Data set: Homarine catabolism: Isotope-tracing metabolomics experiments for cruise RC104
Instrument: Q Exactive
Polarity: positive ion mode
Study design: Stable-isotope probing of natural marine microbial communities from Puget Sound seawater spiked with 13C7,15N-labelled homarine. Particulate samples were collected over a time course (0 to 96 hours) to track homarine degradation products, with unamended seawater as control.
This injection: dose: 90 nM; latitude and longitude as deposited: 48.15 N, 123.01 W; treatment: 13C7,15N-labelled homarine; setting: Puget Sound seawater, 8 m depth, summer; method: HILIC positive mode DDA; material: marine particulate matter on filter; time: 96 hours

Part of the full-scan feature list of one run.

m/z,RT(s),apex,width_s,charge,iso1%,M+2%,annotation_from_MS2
481.9026,872,3.7e5,28,1,4,22,
333.9679,872,3.1e5,33,-,-,-,
596.8964,872,2.1e5,26,1,8,-,
122.5471,872,1.7e5,61,-,-,-,
812.9025,872,1.2e5,19,1,17,20,
460.9821,872,1.0e5,21,-,-,-,
260.0008,874,8.7e5,45,1,8,7,
317.9905,874,6.0e5,31,1,10,16,
245.0241,874,2.3e5,42,-,-,-,
135.0318,874,1.1e5,25,-,-,-,
244.0233,875,2.1e6,44,1,4,13,
276.9640,875,1.0e6,37,1,11,15,
407.9352,875,1.9e5,25,-,-,-,
294.9745,875,1.7e5,30,-,-,-,
94.5471,875,1.4e5,80,-,-,-,
221.0074,876,4.2e5,45,1,5,-,
204.9947,876,1.6e5,27,-,-,-,
203.9977,876,1.5e5,47,-,-,-,
236.9848,876,1.2e5,44,-,-,-,
202.9969,881,1.3e6,47,-,-,-,
218.9744,881,4.8e5,47,-,-,-,
338.3411,881,1.2e5,322,-,-,-,FA 22:1 amide; C22H43NO [M+H]+
82.0142,881,1.0e5,6,-,-,-,
276.1954,889,1.9e5,667,1,21,-,C17H26NO2+
204.9947,898,1.0e5,10,-,-,-,
166.0460,902,5.4e5,48,-,-,-,
166.0460,945,5.2e5,17,-,-,-,
166.0460,1018,5.3e5,105,-,-,-,
95.0495,1028,9.5e4,13,-,-,-,
141.0003,1029,1.1e5,273,-,-,-,
95.0495,1038,8.7e4,22,-,-,-,
82.0143,1064,2.2e5,196,1,2,20,
180.0442,1078,5.2e5,415,1,6,-,
113.1075,1085,1.7e5,677,-,-,-,C6H13N2+
95.0442,1109,1.1e5,6,-,-,-,
95.0495,1114,8.4e4,7,1,11,-,
147.1126,1116,1.3e5,44,1,7,-,
140.0211,1124,1.2e5,543,-,-,-,
166.0460,1144,5.2e5,133,-,-,-,
152.0471,1154,1.2e5,761,-,-,-,
95.0495,1157,9.6e4,40,-,-,-,
95.0495,1164,1.3e5,34,-,-,-,
175.1188,1174,6.3e5,52,-,-,-,Arginine; C6H14N4O2 [M+H]+
70.0658,1175,9.2e4,340,-,-,-,
166.0460,1204,4.6e5,16,-,-,-,
95.0495,1213,1.2e5,39,-,-,-,
166.0460,1221,4.9e5,27,-,-,-,
95.0442,1223,1.2e5,128,-,-,-,
166.0460,1236,5.1e5,20,-,-,-,
166.0460,1281,5.1e5,45,-,-,-,
182.0773,1283,8.5e4,243,-,-,-,
166.0459,1307,5.1e5,10,-,-,-,
166.0459,1311,4.9e5,10,-,-,-,
259.1471,1332,8.6e5,27,1,10,4,
95.0495,1332,2.8e5,61,-,-,-,
163.1327,1332,2.5e5,161,1,11,-,
318.1116,1332,9.4e4,41,1,14,-,
166.0460,1334,4.8e5,23,-,-,-,
166.0460,1358,4.2e5,20,-,-,-,
95.0495,1372,2.3e5,6,-,-,-,
143.0394,1379,1.8e5,193,-,-,-,
95.0495,1383,3.0e5,11,-,-,-,
119.0396,1386,8.8e4,21,-,-,-,
197.0082,1391,3.9e5,463,1,12,-,
165.0700,1391,2.4e5,115,-,-,-,
312.9998,1391,1.9e5,219,1,26,-,
124.0411,1393,1.3e6,539,1,1,5,
143.0483,1393,4.1e5,286,-,-,-,
142.0540,1393,1.2e5,139,-,-,-,
84.0118,1393,8.3e4,75,-,-,-,
123.0403,1394,9.6e6,539,1,4,14,
142.0516,1394,3.5e5,291,1,9,6,
155.9817,1394,3.4e5,76,1,12,-,
183.0283,1394,1.3e5,331,1,19,-,
225.0203,1394,1.1e5,138,1,24,28,
97.9917,1397,2.2e6,351,-,-,-,
166.0460,1397,8.5e5,73,1,6,-,
181.0306,1397,5.4e5,365,-,-,-,
182.0235,1397,2.3e5,548,-,-,-,
231.9826,1397,1.2e5,307,1,27,30,
140.9970,1397,1.2e5,42,-,-,-,
239.0210,1397,9.3e4,242,-,-,-,
173.9922,1397,8.4e4,60,-,-,-,
95.0495,1403,4.3e5,21,-,-,-,
199.0412,1403,1.2e5,209,-,-,-,
182.0313,1403,1.2e5,200,1,9,-,
119.0396,1403,8.8e4,12,-,-,-,
141.0507,1404,2.8e6,470,-,-,-,
182.0773,1404,1.2e5,138,-,-,-,
168.0435,1405,1.1e5,71,-,-,-,
167.0468,1408,1.1e5,74,1,12,-,
101.0254,1411,1.8e5,59,1,8,-,
157.0283,1412,1.4e5,245,-,-,-,
158.0147,1412,1.1e5,53,-,-,-,
119.0397,1412,9.3e4,26,-,-,-,
143.0300,1418,1.3e5,65,-,-,-,
102.0222,1419,1.8e5,64,-,-,-,
140.9970,1419,1.2e5,29,-,-,-,
100.0247,1420,1.3e6,65,-,-,-,
82.0143,1420,5.0e5,80,1,3,-,
